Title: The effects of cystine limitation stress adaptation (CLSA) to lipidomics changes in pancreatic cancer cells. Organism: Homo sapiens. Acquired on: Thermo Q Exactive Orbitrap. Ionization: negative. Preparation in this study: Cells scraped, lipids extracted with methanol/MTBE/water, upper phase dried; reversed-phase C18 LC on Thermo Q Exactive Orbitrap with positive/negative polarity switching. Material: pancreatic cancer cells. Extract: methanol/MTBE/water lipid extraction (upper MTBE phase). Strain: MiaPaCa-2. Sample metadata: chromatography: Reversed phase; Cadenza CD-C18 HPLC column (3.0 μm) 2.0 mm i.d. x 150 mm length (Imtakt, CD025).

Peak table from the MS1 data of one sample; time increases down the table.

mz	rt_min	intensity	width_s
611.2953	24.55	5.9e4	39
459.1877	24.55	5.8e4	19
483.0457	24.55	5.6e4	49
834.6433	24.60	5.4e5	12
1036.7577	24.60	3.9e5	15
316.9483	24.60	3.4e5	60
384.9360	24.60	1.4e5	60
358.9956	24.60	7.7e4	78
141.0568	24.60	7.2e4	72
405.2136	24.60	7.1e4	25
287.0326	24.60	7.1e4	65
463.1827	24.60	6.5e4	19
197.9640	24.60	6.5e4	16
473.2032	24.60	5.8e4	29
368.9996	24.60	5.6e4	65
303.0078	24.60	5.6e4	55
650.6122	24.66	4.8e5	13
806.6124	24.66	4.7e5	13
866.6712	24.66	4.0e5	17
818.6334	24.66	2.3e5	16
1114.7451	24.66	1.5e5	13
914.6520	24.66	1.3e5	22
146.9670	24.66	1.2e5	35
233.1035	24.66	1.1e5	61
452.9234	24.66	1.0e5	15
407.1566	24.66	8.5e4	90
494.9699	24.66	7.7e4	91
301.1661	24.66	7.3e4	43
594.9649	24.66	7.2e4	15
429.1390	24.66	7.0e4	22
333.0184	24.66	6.9e4	22
191.0145	24.66	6.8e4	49
517.2294	24.66	6.8e4	65
435.2243	24.66	6.2e4	69
353.0248	24.66	6.0e4	73
261.1345	24.66	5.9e4	69
274.1013	24.66	5.6e4	25
263.0774	24.66	5.6e4	65
964.7089	24.71	6.4e5	13
158.9795	24.71	4.4e5	277
162.9833	24.71	1.9e5	326
990.7230	24.71	1.6e5	13
535.5463	24.71	8.9e4	22
253.1085	24.71	7.5e4	69
253.0107	24.71	6.7e4	29
339.0087	24.71	6.4e4	45
605.2824	24.71	5.7e4	25
728.6450	24.77	5.0e5	13
784.6276	24.77	4.9e5	20
1247.8401	24.77	1.5e5	13
535.2397	24.77	9.9e4	90
533.2605	24.77	9.5e4	128
519.0267	24.77	7.3e4	52
376.1703	24.77	7.1e4	69
361.1873	24.77	6.9e4	19
247.0012	24.77	6.8e4	25
277.1295	24.77	6.2e4	74
260.1222	24.77	5.9e4	20
680.6245	24.82	4.9e5	20
786.6059	24.82	4.5e5	13
144.0464	24.82	1.8e5	88
151.0410	24.82	1.0e5	17
271.0011	24.82	6.8e4	50
285.2075	24.82	6.5e4	28
363.1302	24.82	5.6e4	17
487.2188	24.82	5.6e4	32
913.6685	24.88	3.7e5	19
888.6356	24.88	1.5e5	18
271.2280	24.88	1.3e5	50
197.0827	24.88	1.3e5	100
213.1503	24.88	1.2e5	86
983.6810	24.88	1.1e5	18
810.6430	24.88	6.6e4	24
259.0012	24.93	2.8e5	103
734.6331	24.93	2.4e5	12
335.1352	24.93	1.9e5	62
319.1039	24.93	1.1e5	40
186.1143	24.93	6.8e4	50
404.2017	24.93	6.1e4	22
333.1559	24.99	3.7e5	53
828.5993	24.99	2.9e5	12
806.6925	24.99	2.8e5	18
807.6955	24.99	2.4e5	12
691.6223	24.99	1.2e5	12
219.0879	24.99	7.9e4	112
433.0484	24.99	7.3e4	40
157.0515	25.02	6.5e5	134
303.1090	25.02	3.2e5	197
792.6177	25.02	2.4e5	18
807.6047	25.02	2.3e5	18
497.0249	25.02	6.8e4	40
902.6693	25.08	4.2e5	11
305.1246	25.08	3.3e5	209
826.5994	25.08	2.1e5	14
301.0932	25.08	1.1e5	46
654.6067	25.12	6.2e5	14
940.7093	25.12	6.1e5	24
730.5795	25.12	5.0e5	12
735.6307	25.12	3.7e5	18
786.6301	25.12	2.1e5	12
421.2088	25.12	1.4e5	65
437.0238	25.12	1.2e5	72
173.1191	25.12	1.1e5	99
389.1460	25.12	1.1e5	85
243.1966	25.12	9.3e4	38
253.1085	25.12	9.2e4	41
331.1767	25.12	8.1e4	81
505.2293	25.12	7.8e4	78
561.2571	25.12	7.0e4	28
698.6347	25.17	3.8e5	12
345.1561	25.17	3.6e5	203
784.6281	25.17	3.3e5	19
333.1196	25.17	2.5e5	153
227.0931	25.17	1.7e5	211
321.1195	25.17	1.5e5	47
315.1089	25.17	1.4e5	120
343.1404	25.17	1.4e5	98
387.1666	25.17	1.1e5	21
313.1296	25.17	1.1e5	102
393.1772	25.17	1.1e5	69
461.2399	25.17	1.0e5	31
401.1823	25.17	1.0e5	21
420.1965	25.17	9.9e4	41
519.2451	25.17	9.7e4	28
445.2084	25.17	8.6e4	38
533.2235	25.17	8.0e4	25
489.1984	25.17	6.7e4	28
1134.7875	25.23	2.1e5	13
379.1613	25.23	1.4e5	18
473.2825	25.23	1.3e5	16
433.1722	25.23	1.2e5	31
465.2349	25.23	1.2e5	176
950.7295	25.23	9.7e4	12
459.2242	25.23	9.5e4	50
421.1721	25.23	8.9e4	82
216.0136	25.23	8.9e4	87
289.1660	25.23	8.9e4	25
232.9320	25.23	8.9e4	32
371.1717	25.23	8.7e4	36
307.1402	25.23	8.5e4	28
593.2827	25.23	8.1e4	28
953.7020	25.28	5.7e5	16
261.0981	25.28	2.4e5	187
229.1086	25.28	2.0e5	112
898.6961	25.28	1.1e5	19
419.0331	25.28	8.3e4	150
255.1241	25.28	6.3e4	31
620.5981	25.34	5.6e5	12
766.6617	25.34	5.5e5	16
621.6014	25.34	4.1e5	12
780.6775	25.34	2.8e5	16
754.6622	25.34	2.2e5	12
708.6178	25.34	2.0e5	22
160.0704	25.34	7.6e4	28
451.1827	25.34	6.6e4	28
431.0334	25.34	5.7e4	29
780.5863	25.38	4.8e5	9
877.6580	25.38	4.6e5	12
732.5949	25.38	3.0e5	19
291.0076	25.38	2.8e5	137
375.2030	25.38	7.8e4	78
144.0676	25.38	6.8e4	36
301.1295	25.43	2.0e5	47
385.1505	25.43	1.2e5	22
144.9244	25.43	1.2e5	38
477.1979	25.43	8.9e4	31
283.1916	25.43	8.8e4	41
899.7004	25.49	4.9e5	10
391.1978	25.49	2.4e5	43
363.1665	25.49	2.1e5	25
449.2034	25.49	2.0e5	16
451.0392	25.49	1.5e5	23
257.1398	25.49	1.4e5	16
481.2296	25.49	1.3e5	38
259.9360	25.49	1.3e5	13
217.1087	25.49	1.2e5	41
187.1347	25.49	1.1e5	20
305.1609	25.49	1.1e5	29
898.6597	25.54	6.1e5	17
696.6178	25.54	3.4e5	13
868.6114	25.54	2.6e5	13
359.1714	25.54	2.1e5	25
872.6816	25.54	2.1e5	28
474.8796	25.54	2.1e5	44
549.2553	25.54	1.0e5	31
375.1302	25.54	6.7e4	31
307.0025	25.54	5.9e4	38
355.0203	25.60	2.4e5	38
373.1509	25.60	1.8e5	17
373.1873	25.60	1.7e5	22
533.2606	25.60	1.6e5	13
437.2036	25.60	1.3e5	92
291.1088	25.60	5.7e4	19
995.6724	25.65	3.0e5	13
287.1139	25.65	2.6e5	192
849.6682	25.65	2.5e5	15
323.0141	25.65	2.2e5	56
303.1452	25.65	2.0e5	23
311.9749	25.65	7.5e4	79
343.1768	25.65	7.3e4	16
